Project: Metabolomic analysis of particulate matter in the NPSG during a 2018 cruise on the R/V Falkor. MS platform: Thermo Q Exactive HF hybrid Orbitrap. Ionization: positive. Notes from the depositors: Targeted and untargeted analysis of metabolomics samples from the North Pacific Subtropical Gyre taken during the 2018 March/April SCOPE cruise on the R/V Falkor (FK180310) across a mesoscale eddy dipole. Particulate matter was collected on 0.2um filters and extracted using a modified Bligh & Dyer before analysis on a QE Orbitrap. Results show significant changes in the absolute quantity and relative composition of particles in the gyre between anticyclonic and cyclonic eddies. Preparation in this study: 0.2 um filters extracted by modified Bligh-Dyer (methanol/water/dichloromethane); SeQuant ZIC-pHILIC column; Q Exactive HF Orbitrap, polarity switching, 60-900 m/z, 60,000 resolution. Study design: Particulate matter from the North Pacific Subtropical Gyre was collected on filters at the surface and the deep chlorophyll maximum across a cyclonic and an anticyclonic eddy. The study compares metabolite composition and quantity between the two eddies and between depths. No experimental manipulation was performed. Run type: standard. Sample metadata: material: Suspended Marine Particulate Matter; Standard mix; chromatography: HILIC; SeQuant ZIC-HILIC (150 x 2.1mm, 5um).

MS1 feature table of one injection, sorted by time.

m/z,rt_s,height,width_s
417.774,183,2.3e5,16
392.228,183,1.9e5,241
280.263,183,1.9e5,19
531.801,183,1.7e5,15
500.713,183,1.4e5,11
432.889,183,1.4e5,12
312.910,183,1.2e5,38
593.937,183,1.2e5,13
341.196,183,1.0e5,164
219.899,183,1.0e5,16
229.107,183,8.7e4,41
203.092,183,8.6e4,36
316.175,183,8.5e4,88
326.925,183,7.9e4,7
222.149,183,7.7e4,13
374.217,183,7.7e4,20
357.190,183,6.8e4,5
280.036,183,6.8e4,13
218.102,183,6.2e4,6
343.957,184,3.6e5,14
533.800,184,1.9e5,19
229.049,184,1.7e5,18
152.948,184,1.4e5,20
149.604,184,1.2e5,22
505.004,184,1.1e5,19
175.060,184,1.1e5,28
64.016,184,1.0e5,110
199.133,184,9.7e4,171
410.238,184,9.3e4,25
113.096,184,8.9e4,12
424.254,184,8.9e4,20
422.238,184,8.9e4,25
636.747,184,8.1e4,16
438.269,184,7.9e4,12
327.180,184,7.5e4,173
372.752,184,7.1e4,9
119.035,185,2.9e5,23
294.952,185,1.1e5,113
304.212,185,8.7e4,7
180.138,185,7.8e4,38
207.138,185,7.6e4,40
337.204,185,7.5e4,4
341.158,185,7.4e4,5
314.908,187,7.6e4,20
98.069,187,9.0e4,251
297.170,187,8.5e4,92
157.170,187,7.6e4,61
605.038,187,7.2e4,15
153.127,187,7.1e4,49
131.962,188,8.5e4,13
240.143,188,8.4e4,37
85.077,188,8.2e4,6
251.164,188,7.0e4,5
160.097,188,6.2e4,26
142.123,188,5.8e4,11
94.040,189,1.2e5,24
266.223,189,1.1e5,172
325.201,189,8.6e4,76
334.186,190,3.2e5,334
314.031,190,2.1e5,16
237.072,190,7.0e4,8
193.122,191,2.1e5,442
348.202,191,1.8e5,271
436.254,191,1.2e5,70
547.147,191,1.1e5,24
294.155,191,8.8e4,13
85.065,191,8.0e4,175
331.175,191,7.0e4,14
124.044,192,2.4e5,9
563.142,192,1.3e5,25
60.045,192,9.3e4,165
105.045,192,8.2e4,8
316.212,192,7.6e4,37
346.186,192,7.4e4,8
274.201,192,6.9e4,5
172.133,192,6.3e4,8
285.170,193,1.3e5,195
408.223,193,9.9e4,253
360.001,193,6.8e4,6
392.287,193,6.7e4,26
182.032,193,6.6e4,17
286.165,193,6.4e4,14
115.123,193,5.9e4,25
228.131,193,5.2e4,6
364.233,194,1.9e5,211
269.138,194,1.3e5,65
174.055,194,1.2e5,31
223.180,194,8.1e4,8
185.154,194,7.7e4,51
396.223,194,7.4e4,94
503.092,194,7.4e4,5
358.004,194,7.4e4,13
92.058,195,9.1e4,25
285.132,195,8.8e4,16
142.086,195,8.4e4,47
219.174,195,7.1e4,87
164.107,195,7.0e4,40
438.270,195,6.3e4,29
373.962,195,6.3e4,8
241.107,196,1.1e5,192
